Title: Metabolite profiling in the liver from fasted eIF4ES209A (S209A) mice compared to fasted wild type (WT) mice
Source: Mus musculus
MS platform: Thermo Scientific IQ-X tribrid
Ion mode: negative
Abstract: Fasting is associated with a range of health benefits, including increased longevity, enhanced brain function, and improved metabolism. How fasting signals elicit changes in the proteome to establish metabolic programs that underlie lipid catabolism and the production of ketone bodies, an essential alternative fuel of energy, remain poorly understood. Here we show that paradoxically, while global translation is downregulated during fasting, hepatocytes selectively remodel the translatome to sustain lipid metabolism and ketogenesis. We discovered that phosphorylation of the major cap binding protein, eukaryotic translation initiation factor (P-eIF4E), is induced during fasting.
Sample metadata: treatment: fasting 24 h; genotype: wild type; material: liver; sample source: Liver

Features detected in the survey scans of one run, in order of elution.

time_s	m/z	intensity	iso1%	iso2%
866	306.076	2.8e4	-	-
870	80.965	7.7e4	-	-
870	91.030	3.0e4	-	-
870	107.934	2.3e4	-	-
871	346.055	1.2e4	-	-
873	88.040	1.2e5	-	-
873	127.051	2.5e4	-	-
873	114.056	2.3e4	-	-
874	101.024	1.7e5	-	-
874	116.072	2.8e4	-	-
874	135.050	1.5e4	-	-
876	96.970	1.9e5	-	-
876	76.970	2.2e4	-	-
876	93.019	1.8e4	-	-
876	115.004	1.5e4	-	-
877	145.062	2.0e4	-	-
880	74.025	9.0e4	-	-
882	170.997	1.7e4	-	-
884	166.054	1.6e5	7	-
884	71.014	1.6e4	-	-
885	91.030	4.1e4	-	-
888	146.966	2.6e4	-	-
888	281.248	1.7e4	-	-
890	129.019	1.6e4	-	-
891	113.024	4.3e4	-	-
893	88.040	1.1e5	-	-
893	130.087	3.9e4	-	-
893	91.030	3.1e4	-	-
893	83.014	1.6e4	-	-
896	115.004	1.4e4	-	-
899	102.056	7.3e4	-	-
906	98.025	9.4e4	-	-
906	93.019	1.8e4	-	-
912	194.906	4.4e4	-	-
913	91.030	3.7e4	-	-
918	112.985	4.7e4	-	-
918	113.024	4.1e4	6	-
918	179.056	4.1e4	-	-
918	212.075	3.5e4	-	-
921	123.902	6.7e4	-	-
